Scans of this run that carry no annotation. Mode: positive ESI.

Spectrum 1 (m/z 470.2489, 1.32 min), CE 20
pk 69.0719 297
pk 127.1158 999

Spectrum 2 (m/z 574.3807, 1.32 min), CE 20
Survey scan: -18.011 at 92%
pk 441.3820 999
pk 539.3170 878
pk 556.3412 945

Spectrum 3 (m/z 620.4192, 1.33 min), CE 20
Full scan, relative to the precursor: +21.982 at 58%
pk 540.4603 999

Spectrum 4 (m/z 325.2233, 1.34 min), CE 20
pk 325.2216 999

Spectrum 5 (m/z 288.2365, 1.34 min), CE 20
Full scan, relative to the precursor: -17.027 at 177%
pk 253.1973 646
pk 271.2123 999

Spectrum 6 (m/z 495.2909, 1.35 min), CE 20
pk 363.1797 493
pk 364.1805 477
pk 415.3289 201
pk 419.2422 284
pk 420.2448 487
pk 475.3045 479
pk 476.3079 999
pk 477.3117 195

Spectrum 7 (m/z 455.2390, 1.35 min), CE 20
pk 69.0729 454
pk 111.1205 999
pk 129.1312 326

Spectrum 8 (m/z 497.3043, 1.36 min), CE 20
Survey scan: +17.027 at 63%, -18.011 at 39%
pk 415.3270 999

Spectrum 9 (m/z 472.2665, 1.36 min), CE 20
pk 69.0727 621
pk 111.1203 999
pk 127.1164 652
pk 363.1777 500
pk 419.2380 397

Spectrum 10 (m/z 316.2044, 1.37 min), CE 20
pk 282.0585 999

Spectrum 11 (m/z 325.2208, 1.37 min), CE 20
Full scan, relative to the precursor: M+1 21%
pk 157.1048 693
pk 325.2209 999

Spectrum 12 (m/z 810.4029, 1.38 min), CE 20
pk 327.2390 648
pk 442.2345 999
pk 443.2333 225
pk 444.2412 187

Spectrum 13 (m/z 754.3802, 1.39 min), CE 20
pk 271.2108 293
pk 288.2394 999
pk 388.2204 281

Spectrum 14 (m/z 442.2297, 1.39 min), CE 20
pk 71.0886 212
pk 113.1360 117
pk 159.1206 153
pk 309.2271 102
pk 327.2372 999
pk 328.2396 291
pk 329.2523 212

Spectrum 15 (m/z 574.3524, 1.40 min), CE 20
pk 245.0542 785
pk 423.3663 781
pk 441.3792 999
pk 459.3896 689
pk 521.3040 557
pk 539.3105 781

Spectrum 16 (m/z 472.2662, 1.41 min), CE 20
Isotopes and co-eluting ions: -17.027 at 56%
pk 69.0725 773
pk 111.1203 999
pk 127.1151 510

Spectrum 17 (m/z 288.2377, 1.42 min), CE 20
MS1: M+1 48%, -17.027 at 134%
pk 253.2005 999
pk 271.2134 394

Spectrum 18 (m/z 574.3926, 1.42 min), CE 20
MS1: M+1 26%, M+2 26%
pk 423.3715 639
pk 441.3799 999
pk 539.3097 594

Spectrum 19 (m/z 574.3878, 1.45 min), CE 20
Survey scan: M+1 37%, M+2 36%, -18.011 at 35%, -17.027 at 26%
pk 423.3675 586
pk 441.3773 999
pk 459.3914 518
pk 539.3126 423

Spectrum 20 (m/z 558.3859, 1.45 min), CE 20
pk 425.3842 999

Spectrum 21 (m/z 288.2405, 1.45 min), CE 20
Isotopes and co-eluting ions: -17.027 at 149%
pk 253.2000 999
pk 271.2137 653

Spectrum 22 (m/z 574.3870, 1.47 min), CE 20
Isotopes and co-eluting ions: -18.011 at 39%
pk 423.3687 780
pk 441.3775 999
pk 442.3843 694
pk 459.3907 705
pk 539.3144 690

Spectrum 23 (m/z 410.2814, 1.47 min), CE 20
pk 155.0152 994
pk 393.2453 999

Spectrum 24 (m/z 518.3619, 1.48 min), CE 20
pk 197.0868 999

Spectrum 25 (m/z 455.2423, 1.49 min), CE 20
pk 111.1198 999

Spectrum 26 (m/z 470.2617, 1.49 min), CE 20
pk 69.0726 895
pk 111.1203 999
pk 143.1110 609

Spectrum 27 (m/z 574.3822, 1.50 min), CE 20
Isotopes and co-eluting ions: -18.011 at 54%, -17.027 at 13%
pk 121.1051 432
pk 423.3673 552
pk 441.3794 999
pk 459.3890 370
pk 556.3406 435

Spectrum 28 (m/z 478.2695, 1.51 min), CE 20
pk 353.2551 231
pk 464.2874 307
pk 478.2693 999

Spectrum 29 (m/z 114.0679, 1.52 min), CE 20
pk 114.0697 999

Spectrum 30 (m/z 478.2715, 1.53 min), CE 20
pk 126.0251 308
pk 353.2561 200
pk 478.2710 999

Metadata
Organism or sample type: Homo sapiens
Mass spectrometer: Bruker Impact II QqTOF
This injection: clinical group: decompensated NAFLD-related cirrhosis; material: serum; method: HILIC; SeQuant ZIC-pHILIC Column; Bruker Impact II QqTOF; chromatography: HILIC; SeQuant ZIC-pHILIC Column
Title: Cirrhosis-related metabolomics study
